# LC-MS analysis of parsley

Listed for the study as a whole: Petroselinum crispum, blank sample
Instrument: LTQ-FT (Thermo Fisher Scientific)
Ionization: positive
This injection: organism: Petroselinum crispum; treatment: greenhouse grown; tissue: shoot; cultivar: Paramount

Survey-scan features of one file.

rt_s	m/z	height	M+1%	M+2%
2115	416.7030	1.2e4	-	-
2118	533.2802	2.1e5	22	-
2118	512.2692	1.3e5	22	-
2118	436.1807	1.2e5	-	-
2118	495.2437	5.0e4	-	-
2118	555.2620	4.8e4	-	-
2118	371.2269	4.8e4	-	-
2118	682.2546	4.3e4	-	-
2118	422.2381	3.8e4	-	-
2118	698.2546	2.5e4	-	-
2118	333.1898	1.5e4	-	-
2118	450.1998	1.5e4	-	-
2121	331.1019	6.4e4	-	-
2121	409.1477	2.4e4	-	-
2121	372.1310	2.3e4	-	-
2121	380.1905	2.0e4	-	-
2121	347.1687	1.6e4	-	-
2125	297.1541	1.9e5	14	-
2125	335.1099	1.1e5	-	-
2125	388.2180	1.1e5	18	-
2125	678.2999	4.4e4	-	-
2125	416.2473	2.5e4	-	-
2130	485.2591	5.4e4	-	-
2130	324.1646	3.5e4	-	-
2130	413.2020	2.7e4	-	-
2130	364.1965	2.3e4	-	-
2130	318.1549	2.3e4	-	-
2130	366.1749	1.8e4	-	-
2130	204.0864	1.3e4	-	-
2133	618.2023	2.0e5	27	-
2133	351.1772	1.6e5	-	-
2133	527.2084	1.0e5	-	-
2133	489.2540	6.7e4	-	-
2133	482.2586	4.7e4	-	-
2133	511.2354	4.6e4	-	-
2133	405.2115	2.8e4	-	-
2133	327.2001	2.4e4	-	-
2133	339.2008	1.8e4	-	-
2137	534.3119	9.7e4	-	-
2137	531.2053	3.9e4	-	-
2137	339.0474	2.4e4	-	-
2137	509.2236	1.6e4	-	-
2137	392.2869	1.3e4	-	-
2142	406.2431	2.1e5	22	-
2142	353.1956	1.5e5	-	-
2142	439.1999	7.0e4	-	-
2142	295.1569	5.6e4	-	-
2142	301.0919	2.4e4	-	-
2142	473.2177	1.9e4	-	-
2142	614.1801	1.2e4	-	-
2142	325.1139	1.1e4	-	-
2146	325.1492	1.4e5	-	-
2146	265.0916	1.3e5	11	-
2146	642.2599	1.0e5	-	-
2146	736.2275	1.0e5	-	-
2146	649.2928	9.7e4	-	-
2146	442.1737	9.1e4	-	-
2146	624.3419	6.2e4	28	-
2146	427.2171	5.2e4	-	-
2146	564.2867	4.7e4	-	-
2146	360.1300	3.1e4	-	-
2146	483.2408	2.2e4	-	-
2146	518.0356	1.8e4	-	-
2146	349.1878	1.0e4	-	-
2150	582.2405	3.1e4	-	-
2150	514.2477	2.2e4	-	-
2150	355.1968	1.5e4	-	-
2150	367.1595	1.4e4	-	-
2154	454.2278	1.1e5	20	-
2154	328.1600	6.8e4	-	-
2154	684.2675	3.6e4	-	-
2154	542.2450	3.5e4	-	-
2154	452.2121	3.1e4	-	-
2157	436.1446	1.4e5	20	-
2157	854.2555	8.4e4	-	-
2157	382.1706	5.8e4	-	-
2157	566.2253	4.0e4	-	-
2157	433.1123	3.5e4	-	-
2157	437.2019	3.0e4	-	-
2157	356.1909	2.9e4	-	-
2157	721.2522	2.2e4	-	-
2157	519.1745	1.9e4	-	-
2157	489.1953	1.9e4	-	-
2157	534.2769	1.8e4	-	-
2157	478.1731	1.8e4	-	-
2157	466.1899	1.6e4	-	-
2160	300.2014	1.4e5	-	-
2160	339.0923	5.8e4	-	-
2160	387.0917	5.7e4	-	-
2160	328.2327	4.7e4	-	-
2160	283.1749	3.6e4	-	-
2160	738.2837	2.1e4	-	-
2160	425.0925	1.9e4	-	-
2160	387.1266	1.8e4	-	-
2160	432.2407	1.7e4	-	-
2160	474.2130	1.1e4	-	-
2160	224.1853	9.8e3	-	-
2164	444.2071	1.8e5	19	-
2164	580.1870	1.2e5	23	-
2164	467.1539	1.2e5	29	-
